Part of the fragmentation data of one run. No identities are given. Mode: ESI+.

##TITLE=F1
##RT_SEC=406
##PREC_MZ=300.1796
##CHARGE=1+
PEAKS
107.0855 89
111.0803 58
113.0594 106
123.0801 73
125.0961 63
181.0857 226
181.1217 114
205.1220 80
207.1012 91
223.1327 365
225.1118 184
247.1326 82
265.1428 499
283.1532 1000
$$$$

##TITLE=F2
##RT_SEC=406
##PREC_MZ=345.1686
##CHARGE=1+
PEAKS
83.0490 91
105.0697 103
107.0853 114
109.0644 109
159.1165 100
173.0958 89
225.1281 91
281.1533 145
285.1483 152
299.1636 185
309.1469 98
327.1581 373
327.1980 95
345.1684 1000
$$$$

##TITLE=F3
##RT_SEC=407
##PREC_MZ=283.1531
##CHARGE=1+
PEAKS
107.0853 719
109.1010 414
113.0596 527
123.0802 495
163.1116 449
177.1272 423
181.0858 935
181.1218 429
205.1221 535
219.1375 544
223.1317 852
247.1324 634
265.1430 1000
283.1516 394
$$$$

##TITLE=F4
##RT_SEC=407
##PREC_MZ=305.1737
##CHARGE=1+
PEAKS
157.1009 227
159.1164 218
161.0960 218
171.1166 232
189.0906 227
199.1115 222
227.1424 295
231.1014 222
241.1587 222
245.1526 350
259.1685 270
269.1532 279
287.1637 599
305.1737 1000
$$$$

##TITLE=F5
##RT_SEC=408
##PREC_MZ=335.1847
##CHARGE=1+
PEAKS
107.0854 322
109.0646 256
119.0852 314
229.1221 266
243.1375 265
257.1527 262
271.1325 302
271.1686 456
289.1425 279
289.1787 314
299.1632 397
317.1374 389
317.1737 688
335.1839 1000
$$$$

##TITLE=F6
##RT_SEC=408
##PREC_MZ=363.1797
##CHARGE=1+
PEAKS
107.0854 200
135.0802 196
147.0803 192
157.1010 232
159.1164 217
257.1531 226
271.1688 214
281.1530 273
285.1479 232
299.1633 413
317.1741 327
327.1584 417
345.1692 649
363.1786 1000
$$$$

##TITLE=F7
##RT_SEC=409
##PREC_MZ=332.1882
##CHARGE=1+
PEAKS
93.0698 40
102.0911 64
127.0573 94
141.0728 44
167.0886 177
169.1042 330
184.1151 248
186.1308 108
198.1485 152
202.1255 317
248.1310 1000
270.1879 78
296.1668 129
332.1870 54
$$$$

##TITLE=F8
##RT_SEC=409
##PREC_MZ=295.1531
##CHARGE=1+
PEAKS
107.0852 271
119.0854 285
121.1010 443
145.1010 233
161.1324 227
175.1115 289
189.1271 301
191.1064 280
217.1222 310
231.1377 651
249.1479 328
259.1327 497
277.1431 713
295.1519 1000
$$$$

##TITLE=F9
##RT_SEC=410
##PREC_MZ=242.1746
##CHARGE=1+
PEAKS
95.0853 69
107.0854 89
109.0647 74
111.0439 531
125.0595 96
135.0803 59
135.1165 162
145.1009 114
153.1272 55
163.1114 226
181.1220 1000
206.1537 71
224.1641 75
242.1722 84
$$$$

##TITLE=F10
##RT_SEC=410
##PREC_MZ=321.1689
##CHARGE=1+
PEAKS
107.0853 228
109.0645 220
119.0852 226
123.0801 240
133.1008 226
201.1272 241
215.1429 275
243.1373 295
257.1530 434
261.1477 298
275.1635 369
285.1477 422
303.1583 802
321.1684 1000
$$$$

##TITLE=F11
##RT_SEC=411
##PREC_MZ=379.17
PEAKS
107.0852 239
157.1007 235
255.1373 261
269.1532 255
273.1484 258
297.1477 278
300.8909 488
315.1579 363
333.1689 327
343.1529 376
343.1900 263
361.1635 648
361.2015 238
379.1727 1000
$$$$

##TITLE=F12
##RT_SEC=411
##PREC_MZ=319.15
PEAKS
95.0491 209
119.0853 275
145.1010 193
157.1010 195
159.1169 211
171.1164 198
213.1273 243
227.1422 202
231.1377 206
255.1374 256
273.1479 288
301.1428 427
301.1790 348
319.1526 1000
$$$$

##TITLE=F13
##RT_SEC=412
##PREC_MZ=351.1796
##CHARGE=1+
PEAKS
95.0853 401
107.0854 445
109.0648 422
119.0854 457
121.1011 371
133.1008 369
165.0909 479
210.9249 486
269.1535 433
287.1634 809
305.1737 489
315.1579 551
333.1687 889
351.1788 1000
$$$$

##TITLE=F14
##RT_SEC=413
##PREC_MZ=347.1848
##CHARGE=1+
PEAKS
105.0696 180
107.0853 198
119.0852 203
133.1009 230
145.1008 220
157.1009 186
269.1529 197
283.1687 385
297.1222 191
301.1788 292
311.1634 287
329.1394 225
329.1745 579
347.1842 1000
$$$$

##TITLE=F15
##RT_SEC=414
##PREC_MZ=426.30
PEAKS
288.1948 38
379.8095 44
380.8129 202
381.8075 1000
426.2996 649
$$$$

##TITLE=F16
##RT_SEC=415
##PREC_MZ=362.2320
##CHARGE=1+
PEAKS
93.0697 415
95.0853 183
107.0853 263
111.0802 207
119.0854 191
121.1010 189
136.1118 407
147.0801 177
150.1275 181
162.1274 185
178.1222 448
206.1538 265
344.2221 464
362.2331 1000
$$$$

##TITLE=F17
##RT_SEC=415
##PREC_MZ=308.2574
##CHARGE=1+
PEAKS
87.0440 99
98.0599 111
102.0547 67
104.0704 453
116.0704 297
170.1172 289
172.1328 295
184.1329 153
238.1797 257
240.1954 603
273.1479 53
290.1786 45
291.1582 83
308.2573 1000
$$$$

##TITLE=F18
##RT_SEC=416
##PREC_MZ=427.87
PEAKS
252.1589 55
381.8079 222
382.8110 1000
392.2787 108
$$$$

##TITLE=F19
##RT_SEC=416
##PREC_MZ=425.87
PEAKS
288.1951 81
379.8099 225
380.8131 1000
391.1725 51
408.2897 32
$$$$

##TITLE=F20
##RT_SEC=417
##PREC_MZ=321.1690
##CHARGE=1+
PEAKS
109.0646 199
119.0855 255
133.1011 204
145.1009 215
157.1007 202
159.1167 193
215.1425 238
243.1377 239
257.1531 362
261.1482 264
275.1635 378
285.1477 304
303.1583 671
321.1685 1000
$$$$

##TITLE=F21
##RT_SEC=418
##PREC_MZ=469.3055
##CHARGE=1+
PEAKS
81.0699 48
93.0700 75
95.0489 65
95.0855 55
105.0698 77
107.0855 56
109.0646 63
121.1012 51
131.0858 49
145.1015 60
152.1070 55
303.2059 114
451.2951 61
469.3062 1000
$$$$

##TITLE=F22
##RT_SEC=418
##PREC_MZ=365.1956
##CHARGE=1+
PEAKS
107.0854 341
109.0646 319
119.0853 397
135.0802 349
145.1008 343
149.0960 311
159.1168 492
283.1684 335
301.1426 330
301.1785 472
329.1741 580
347.1475 355
347.1848 749
365.1947 1000
$$$$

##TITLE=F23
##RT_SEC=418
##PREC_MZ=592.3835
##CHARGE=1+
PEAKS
122.0961 93
140.1066 971
532.3621 53
574.3728 133
592.3835 1000
$$$$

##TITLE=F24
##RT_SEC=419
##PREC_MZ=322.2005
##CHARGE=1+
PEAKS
121.0646 148
124.0755 88
138.0909 39
192.1376 31
220.1328 67
222.1488 26
238.1438 25
286.1792 47
287.1634 40
304.1584 29
304.1900 266
305.1375 37
305.1745 33
322.2010 1000
$$$$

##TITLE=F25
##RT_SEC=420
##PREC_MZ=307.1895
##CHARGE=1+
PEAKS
109.0646 121
109.1010 140
125.0959 133
141.0543 231
151.0751 538
165.0908 160
189.1270 220
207.1375 227
213.1271 106
231.1376 650
249.1479 472
289.1428 104
289.1790 149
307.1894 1000
$$$$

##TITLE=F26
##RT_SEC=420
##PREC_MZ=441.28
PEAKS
300.8899 48
379.8098 764
380.8133 43
381.8077 1000
382.8114 65
441.2820 904
$$$$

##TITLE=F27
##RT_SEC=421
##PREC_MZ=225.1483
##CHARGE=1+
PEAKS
95.0853 101
99.0439 89
107.0853 167
109.1010 1000
119.0854 88
121.1010 209
147.1165 194
149.0959 281
165.0907 105
165.1272 135
167.1064 97
189.1270 172
207.1376 217
225.1480 321
$$$$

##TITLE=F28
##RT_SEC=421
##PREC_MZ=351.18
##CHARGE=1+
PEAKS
93.0697 397
95.0490 517
101.0595 617
107.0852 439
109.0647 402
119.0853 589
165.0908 782
171.1164 394
185.1322 376
287.1632 646
305.1720 440
315.1578 577
333.1685 859
351.1782 1000
$$$$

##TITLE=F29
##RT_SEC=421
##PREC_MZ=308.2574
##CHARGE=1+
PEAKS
86.0599 66
87.0439 145
98.0599 143
102.0547 90
104.0704 614
116.0704 412
152.1066 54
170.1172 443
172.1329 423
182.1536 63
184.1329 201
238.1797 369
240.1953 870
308.2574 1000
$$$$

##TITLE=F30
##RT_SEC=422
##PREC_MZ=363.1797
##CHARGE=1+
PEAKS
107.0854 197
119.0853 190
121.1009 199
145.1007 192
171.1166 195
257.1534 211
271.1687 183
281.1534 204
285.1478 204
299.1635 410
317.1740 326
327.1577 312
345.1690 559
363.1785 1000
$$$$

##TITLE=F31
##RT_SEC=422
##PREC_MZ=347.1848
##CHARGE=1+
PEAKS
95.0854 145
105.0696 142
107.0853 193
119.0853 149
157.1011 146
269.1532 238
283.1684 265
287.1635 279
301.1429 150
301.1791 273
311.1631 216
329.1378 159
329.1739 533
347.1837 1000
$$$$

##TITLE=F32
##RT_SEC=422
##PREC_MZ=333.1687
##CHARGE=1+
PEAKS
93.0696 177
107.0854 206
133.1011 177
145.1007 213
157.1012 183
159.1168 183
171.1163 191
227.1423 188
269.1530 302
287.1635 329
297.1475 187
315.1579 518
315.1948 192
333.1677 1000
$$$$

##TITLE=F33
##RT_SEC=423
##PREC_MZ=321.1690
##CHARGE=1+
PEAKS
107.0854 202
119.0853 201
159.1167 209
215.1422 225
229.1579 200
243.1377 305
257.1534 369
261.1469 274
275.1635 299
285.1478 266
285.1841 208
303.1581 703
303.1941 207
321.1683 1000
$$$$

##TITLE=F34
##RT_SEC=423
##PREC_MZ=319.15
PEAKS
97.0645 192
109.0647 183
145.1008 240
157.1009 220
171.1164 240
213.1265 180
227.1432 189
255.1367 217
273.1480 259
273.1840 210
283.1683 227
301.1427 387
301.1788 394
319.1521 1000
$$$$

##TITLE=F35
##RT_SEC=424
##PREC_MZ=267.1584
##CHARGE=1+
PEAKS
97.0647 256
107.0853 255
109.1011 299
119.0854 319
165.0910 281
175.1116 287
189.1271 349
193.0855 672
207.1011 271
207.1373 298
217.1221 244
231.1381 312
249.1480 824
267.1574 1000
$$$$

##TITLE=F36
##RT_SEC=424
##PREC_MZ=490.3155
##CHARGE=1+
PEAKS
81.0698 31
93.0697 48
110.0963 830
416.3154 98
454.2934 28
472.3051 392
490.3155 1000
$$$$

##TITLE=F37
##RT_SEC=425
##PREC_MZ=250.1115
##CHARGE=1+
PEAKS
134.0458 44
182.0493 1000
194.0492 157
250.1116 528
$$$$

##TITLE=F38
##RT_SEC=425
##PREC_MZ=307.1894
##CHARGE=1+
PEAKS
109.0646 86
123.0801 115
145.1009 60
151.0751 1000
171.1165 55
189.1270 289
207.1376 421
213.1268 60
231.1374 115
249.1480 99
271.1684 62
289.1425 61
289.1787 133
307.1890 364
$$$$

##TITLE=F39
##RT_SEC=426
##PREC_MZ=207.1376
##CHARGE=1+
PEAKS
105.0697 212
107.0854 282
109.1010 496
119.0853 353
121.1010 245
123.0802 259
147.1166 538
149.0958 344
151.0751 602
161.0960 217
161.1323 313
165.1272 578
189.1270 542
207.1375 1000
$$$$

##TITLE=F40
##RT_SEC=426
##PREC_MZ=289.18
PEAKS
81.0699 127
123.0802 125
147.0914 133
171.1167 129
173.0956 133
185.1322 136
187.1114 182
189.1271 150
201.1269 124
213.1270 254
229.1587 177
231.1375 619
271.1688 464
289.1797 1000
$$$$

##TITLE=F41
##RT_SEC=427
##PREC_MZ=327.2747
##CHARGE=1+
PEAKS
140.1431 39
152.1432 192
153.1271 41
170.1537 163
194.1649 36
195.1489 59
212.1754 374
250.2160 85
267.2425 110
268.2264 165
292.2375 29
293.2216 43
310.2478 136
327.2747 1000
$$$$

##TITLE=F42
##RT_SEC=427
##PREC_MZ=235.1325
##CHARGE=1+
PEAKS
105.0698 54
107.0854 47
119.0853 61
133.1009 54
147.1167 65
151.0751 131
161.0959 48
175.0752 46
175.1113 99
177.0907 734
189.1272 80
193.1220 60
217.1222 89
235.1324 1000
$$$$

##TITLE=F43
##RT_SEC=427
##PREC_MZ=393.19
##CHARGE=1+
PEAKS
95.0854 228
107.0855 267
109.0647 260
119.0853 246
121.1011 226
135.0803 214
157.1007 236
159.1167 236
311.1627 213
329.1741 345
357.1693 271
361.1634 237
375.1789 419
393.1859 1000
$$$$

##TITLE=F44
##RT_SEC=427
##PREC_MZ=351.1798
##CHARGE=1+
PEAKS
95.0853 348
101.0595 675
107.0853 421
109.1010 404
119.0853 358
159.1167 360
259.1683 392
269.1530 354
273.1481 385
287.1636 658
305.1738 400
315.1583 507
333.1685 743
351.1784 1000
$$$$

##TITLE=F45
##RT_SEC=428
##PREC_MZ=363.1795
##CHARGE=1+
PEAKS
93.0698 168
119.0852 205
133.1010 163
157.1007 167
215.1063 175
257.1529 223
271.1685 190
281.1534 179
299.1633 414
303.1579 178
317.1743 288
327.1581 324
345.1689 448
363.1781 1000
$$$$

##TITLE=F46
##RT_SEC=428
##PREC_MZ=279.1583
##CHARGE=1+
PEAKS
107.0853 356
109.0648 291
119.0854 314
145.1010 385
159.1166 352
173.0956 333
173.1321 369
177.0909 318
201.1272 337
215.1425 314
219.1376 498
233.1532 424
261.1479 827
279.1581 1000
$$$$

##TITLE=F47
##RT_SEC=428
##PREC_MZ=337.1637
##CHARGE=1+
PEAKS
95.0854 399
109.0646 389
119.0854 411
123.0803 390
151.0753 616
235.1323 948
245.1530 383
259.1323 436
273.1477 554
291.1581 476
301.1426 390
319.1529 797
319.1895 479
337.1623 1000
$$$$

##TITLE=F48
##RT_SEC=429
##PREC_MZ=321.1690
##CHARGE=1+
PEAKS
93.0698 196
107.0853 228
119.0852 208
123.0801 217
145.1010 207
159.1167 200
161.0959 202
243.1377 266
257.1531 360
261.1480 251
275.1635 336
285.1480 249
303.1583 604
321.1681 1000
$$$$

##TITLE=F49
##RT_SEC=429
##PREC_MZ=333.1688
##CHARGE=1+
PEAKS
93.0697 161
135.0438 254
145.1010 193
159.1168 193
171.1164 163
213.1274 175
227.1430 210
269.1531 259
273.1478 179
287.1632 317
297.1477 183
315.1579 361
315.1940 214
333.1678 1000
$$$$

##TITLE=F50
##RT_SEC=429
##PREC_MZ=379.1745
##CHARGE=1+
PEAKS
95.0853 287
107.0855 321
119.0854 321
135.0804 283
159.1166 284
171.1167 325
269.1527 290
297.1476 331
315.1577 444
343.1523 327
343.1910 301
361.1629 553
361.2019 311
379.1715 1000
$$$$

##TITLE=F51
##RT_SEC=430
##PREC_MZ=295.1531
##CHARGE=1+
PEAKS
107.0853 795
119.0854 563
125.0960 595
161.0957 493
175.1115 592
189.1268 489
203.1062 531
217.1220 659
221.1164 531
231.1380 781
235.1321 683
249.1475 583
277.1430 895
295.1524 1000
$$$$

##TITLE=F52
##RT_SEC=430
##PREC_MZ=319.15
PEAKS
107.0857 169
145.1010 161
157.1008 182
171.1167 176
199.1113 155
213.1269 176
227.1424 176
255.1376 157
259.1315 162
273.1477 212
273.1839 189
301.1426 296
301.1790 293
319.1519 1000
$$$$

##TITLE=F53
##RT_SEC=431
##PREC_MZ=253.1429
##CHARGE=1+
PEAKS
107.0854 152
119.0855 144
133.1010 137
139.0751 218
147.1167 161
161.0962 128
175.1114 186
179.1063 216
189.1271 147
193.1220 206
207.1376 271
221.1168 201
235.1325 397
253.1425 1000
$$$$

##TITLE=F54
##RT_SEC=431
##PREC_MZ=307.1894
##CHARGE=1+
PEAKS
95.0852 239
107.0854 247
109.0645 267
111.0803 534
119.0854 239
151.0751 246
187.1113 245
205.1219 298
229.1221 270
231.1375 257
271.1685 387
289.1427 357
289.1789 761
307.1890 1000
$$$$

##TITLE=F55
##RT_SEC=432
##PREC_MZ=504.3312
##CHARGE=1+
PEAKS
81.0700 31
93.0697 59
105.0697 29
109.0647 36
110.0963 951
430.3315 76
486.3207 325
504.3315 1000
$$$$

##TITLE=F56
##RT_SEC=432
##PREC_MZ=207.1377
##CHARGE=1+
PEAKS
105.0697 249
107.0854 220
109.0647 216
119.0854 391
121.1009 340
139.1115 562
147.0802 491
147.1166 430
149.0959 277
151.0751 216
161.1323 283
165.1271 229
189.1271 1000
207.1374 927
$$$$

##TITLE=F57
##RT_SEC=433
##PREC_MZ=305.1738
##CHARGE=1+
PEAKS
109.0647 560
145.1009 178
151.0751 742
159.1165 197
171.1166 184
199.1116 178
227.1420 190
245.1526 231
259.1688 233
263.1635 256
269.1530 185
287.1276 196
287.1635 454
305.1736 1000
$$$$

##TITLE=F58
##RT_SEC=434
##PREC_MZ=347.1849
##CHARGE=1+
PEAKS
105.0698 158
107.0854 159
133.1010 164
145.1008 165
157.1012 154
171.1170 153
173.0960 152
257.2098 158
269.1530 174
283.1685 259
301.1789 251
311.1633 255
329.1739 514
347.1841 1000
$$$$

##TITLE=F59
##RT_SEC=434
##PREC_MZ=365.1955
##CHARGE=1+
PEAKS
81.0698 325
93.0697 343
109.0647 329
119.0852 333
133.1010 384
145.1009 345
187.1114 312
283.1687 416
287.1636 482
301.1788 590
329.1740 736
347.1471 321
347.1849 742
365.1950 1000
$$$$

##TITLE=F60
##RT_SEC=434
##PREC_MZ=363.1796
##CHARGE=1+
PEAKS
107.0853 215
109.0646 188
119.0852 219
133.1009 194
159.1165 192
257.1530 226
281.1529 222
285.1475 197
299.1632 362
303.1579 206
317.1739 305
327.1581 353
345.1690 527
363.1782 1000
$$$$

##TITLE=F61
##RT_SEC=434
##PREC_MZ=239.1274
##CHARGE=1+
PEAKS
93.0697 239
105.0333 775
107.0853 375
109.1011 227
119.0853 342
133.1010 459
137.0958 248
161.0959 575
163.0751 687
179.1064 1000
193.1219 315
207.1013 676
221.1169 361
239.1268 519
$$$$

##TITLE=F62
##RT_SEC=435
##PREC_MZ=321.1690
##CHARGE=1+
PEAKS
83.0491 237
95.0854 245
107.0854 346
119.0854 211
125.0959 282
159.1167 212
215.1431 210
243.1380 249
257.1530 310
261.1481 325
275.1633 318
285.1480 282
303.1584 624
321.1681 1000
$$$$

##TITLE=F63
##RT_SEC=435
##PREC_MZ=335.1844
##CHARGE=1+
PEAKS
105.0698 252
107.0853 264
119.0852 262
133.1010 288
157.1009 271
159.1169 295
243.1371 254
257.1530 269
271.1685 430
289.1787 334
299.1633 472
317.1373 275
317.1739 713
335.1836 1000
$$$$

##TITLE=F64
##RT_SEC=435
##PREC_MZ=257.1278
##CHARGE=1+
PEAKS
184.1116 69
197.0824 68
200.0937 103
201.1383 89
212.1067 200
213.0653 56
228.0885 400
229.0973 360
229.1329 557
239.1188 55
240.1015 71
241.0965 91
242.1044 573
257.1281 1000
$$$$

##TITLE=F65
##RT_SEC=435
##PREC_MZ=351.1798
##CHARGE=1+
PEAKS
93.0696 363
105.0698 418
107.0854 555
119.0852 362
121.1010 447
137.0958 344
145.1009 413
157.1006 347
159.1166 450
287.1633 625
305.1740 398
315.1580 438
333.1686 762
351.1780 1000
$$$$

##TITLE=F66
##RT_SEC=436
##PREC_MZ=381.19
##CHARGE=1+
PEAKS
81.0698 389
93.0697 393
95.0853 398
107.0853 522
109.0647 519
121.1010 407
123.0805 442
257.1538 383
299.1636 402
317.1741 463
345.1683 436
346.1719 410
363.1797 572
381.1870 1000
$$$$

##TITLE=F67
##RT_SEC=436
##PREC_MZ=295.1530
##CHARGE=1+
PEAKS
107.0854 394
119.0854 428
133.1008 325
157.1012 326
175.1112 447
189.1272 331
203.1059 362
217.1223 530
231.1371 411
235.1319 602
249.1471 372
277.1427 749
277.1787 364
295.1520 1000
$$$$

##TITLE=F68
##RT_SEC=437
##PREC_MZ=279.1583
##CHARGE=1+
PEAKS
95.0854 261
107.0854 353
109.0648 262
119.0854 282
145.1012 287
159.1167 314
173.1326 267
187.1115 242
201.1272 265
215.1433 257
219.1374 369
233.1533 389
261.1482 564
279.1585 1000
$$$$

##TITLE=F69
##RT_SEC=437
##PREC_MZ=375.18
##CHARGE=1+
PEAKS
93.0698 120
95.0853 115
105.0698 130
107.0853 124
119.0851 140
133.1009 122
157.1013 122
311.1633 153
311.1996 119
329.1743 123
339.1590 116
357.1690 270
357.2064 167
375.1786 1000
$$$$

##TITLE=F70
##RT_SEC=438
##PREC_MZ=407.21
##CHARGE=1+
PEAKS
81.0699 298
93.0698 277
95.0853 274
107.0853 301
109.0645 358
119.0853 312
121.1013 292
145.1006 303
159.1162 278
161.0958 330
343.1897 310
371.1850 373
389.1940 454
407.2074 1000
$$$$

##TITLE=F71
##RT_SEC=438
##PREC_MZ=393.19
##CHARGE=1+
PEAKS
95.0852 242
109.0645 253
119.0852 216
133.1011 249
135.0803 259
137.0956 210
145.1008 208
159.1165 202
171.1170 215
329.1739 230
357.1686 251
361.1628 210
375.1771 389
393.1847 1000
$$$$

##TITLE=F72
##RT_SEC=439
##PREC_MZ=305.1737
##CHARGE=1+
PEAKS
107.0854 141
109.0646 326
137.0594 213
173.0958 823
201.1270 197
203.1062 146
227.1426 155
229.1215 154
245.1530 372
247.1320 142
259.1680 181
263.1635 231
287.1634 445
305.1735 1000
$$$$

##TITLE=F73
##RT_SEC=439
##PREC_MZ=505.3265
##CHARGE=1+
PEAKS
98.0962 31
177.0907 39
248.2002 36
389.2794 65
425.3158 46
469.3055 358
487.3160 1000
505.3268 757
$$$$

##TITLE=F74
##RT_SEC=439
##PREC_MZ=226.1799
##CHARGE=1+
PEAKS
81.0698 210
83.0855 158
93.0697 106
95.0853 175
97.1010 115
107.0854 153
117.0572 106
121.1010 140
143.9965 121
162.0069 111
163.1477 240
180.1743 604
208.1693 270
226.1799 1000
$$$$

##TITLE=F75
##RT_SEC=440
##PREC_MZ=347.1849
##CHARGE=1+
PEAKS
105.0699 174
107.0853 219
119.0853 167
133.1010 202
145.1009 155
159.1166 158
171.1165 168
255.1740 155
273.1844 183
283.1683 237
301.1792 254
311.1633 177
329.1737 468
347.1838 1000
$$$$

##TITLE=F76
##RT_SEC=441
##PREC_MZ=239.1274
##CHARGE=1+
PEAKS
83.0855 885
107.0854 678
109.1010 564
111.0803 582
123.0802 351
125.0959 358
133.1009 337
161.0959 416
165.0908 465
179.1063 1000
181.0855 515
197.1167 542
207.1012 339
239.1267 782
$$$$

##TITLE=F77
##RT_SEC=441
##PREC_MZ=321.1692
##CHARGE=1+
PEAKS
83.0491 729
107.0853 704
109.0647 211
115.0388 210
119.0852 212
125.0959 1000
141.0907 618
243.1371 255
257.1533 336
261.1481 265
275.1636 273
285.1477 283
303.1581 636
321.1683 811
$$$$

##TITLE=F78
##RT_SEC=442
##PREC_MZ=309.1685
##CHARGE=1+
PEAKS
93.0697 105
95.0853 188
97.0646 236
107.0853 103
113.0958 486
119.0853 115
123.0802 146
155.1064 1000
231.1373 114
245.1530 152
263.1638 109
273.1478 109
291.1581 174
309.1679 242
$$$$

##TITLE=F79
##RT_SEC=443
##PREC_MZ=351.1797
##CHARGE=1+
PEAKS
107.0853 493
119.0856 466
121.1009 397
123.0801 407
133.1010 430
135.0803 382
145.1012 411
157.1009 389
273.1477 407
287.1633 631
305.1737 385
315.1580 566
333.1686 683
351.1778 1000
$$$$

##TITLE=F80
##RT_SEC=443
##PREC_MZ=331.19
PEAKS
107.0853 100
119.0853 96
154.1221 133
157.1008 120
159.1165 90
171.1159 86
225.1280 93
271.1681 89
285.1480 104
285.1844 116
295.1684 105
313.1431 147
313.1790 239
331.1885 1000
$$$$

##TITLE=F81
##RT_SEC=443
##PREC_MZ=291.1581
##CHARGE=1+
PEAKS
95.0854 462
109.1009 560
119.0852 493
133.1010 463
145.1010 542
157.1012 480
171.1163 627
185.1322 538
213.1273 533
217.1223 492
231.1373 582
245.1527 774
273.1479 1000
273.1839 813
$$$$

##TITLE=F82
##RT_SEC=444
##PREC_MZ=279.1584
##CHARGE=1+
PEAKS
107.0852 167
135.0799 133
145.1008 158
149.0229 140
159.1166 170
173.1324 178
201.1269 160
215.1428 157
219.1374 234
233.1534 254
237.1484 142
243.1373 149
261.1473 348
279.1573 1000
$$$$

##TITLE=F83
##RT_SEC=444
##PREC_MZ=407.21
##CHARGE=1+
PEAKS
81.0699 297
95.0855 315
107.0855 401
109.0648 300
119.0853 312
121.1011 311
133.1008 306
145.1008 377
157.1010 304
325.1790 377
343.1902 374
371.1845 433
389.1963 478
407.2046 1000
$$$$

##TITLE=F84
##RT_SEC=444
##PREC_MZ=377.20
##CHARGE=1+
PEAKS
93.0697 438
95.0491 428
107.0852 618
109.0647 524
109.1010 429
119.0855 433
133.1012 431
149.0961 426
157.1009 540
159.1167 433
161.0958 531
313.1794 509
341.1742 820
359.1846 1000
$$$$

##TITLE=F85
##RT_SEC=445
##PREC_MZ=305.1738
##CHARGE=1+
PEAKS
109.0645 194
135.0801 180
159.1164 240
171.1166 165
173.0958 165
185.1316 151
203.1061 245
241.1579 159
245.1529 209
259.1686 257
269.1533 179
273.0881 170
287.1635 543
305.1734 1000
$$$$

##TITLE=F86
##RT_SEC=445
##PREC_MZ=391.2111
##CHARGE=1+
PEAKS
85.0648 220
107.0852 256
109.0647 205
119.0854 236
121.1008 206
135.0803 220
149.0231 1000
149.0959 195
203.0433 263
327.1952 240
355.1897 220
373.1577 238
373.2012 393
391.2116 929
$$$$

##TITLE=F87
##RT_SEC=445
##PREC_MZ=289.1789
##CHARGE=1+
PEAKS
83.0491 109
135.0802 204
145.1009 118
149.0959 1000
173.0959 111
187.1113 108
213.1271 224
229.1579 169
231.1378 318
243.1371 102
243.1743 101
271.1327 101
271.1686 293
289.1790 560
$$$$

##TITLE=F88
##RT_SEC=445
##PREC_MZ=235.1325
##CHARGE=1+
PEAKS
105.0697 154
119.0854 163
133.1009 146
147.1164 166
149.0958 154
151.0752 180
171.1166 151
175.0752 272
175.1113 330
179.0699 1000
189.1270 329
193.1218 199
217.1220 429
235.1320 743
$$$$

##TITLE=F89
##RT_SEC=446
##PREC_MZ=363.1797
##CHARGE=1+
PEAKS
107.0853 249
145.1011 223
157.1009 212
257.1533 240
271.1689 211
281.1529 201
285.1477 250
299.1635 419
303.1581 207
317.1740 310
327.1581 277
345.1684 542
345.2057 217
363.1781 1000
$$$$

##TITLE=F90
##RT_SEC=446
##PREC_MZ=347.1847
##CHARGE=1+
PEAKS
95.0854 123
105.0697 120
119.0854 132
133.1009 116
135.0800 112
145.1008 111
157.1004 121
171.1166 118
269.1529 136
283.1687 200
301.1789 233
311.1632 180
329.1738 412
347.1835 1000
$$$$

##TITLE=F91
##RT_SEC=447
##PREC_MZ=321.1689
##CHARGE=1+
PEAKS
107.0854 228
119.0855 198
145.1009 207
157.1010 198
173.1321 200
215.1426 194
229.1581 204
243.1372 269
257.1534 361
261.1471 278
275.1638 327
285.1478 290
303.1583 644
321.1692 1000
$$$$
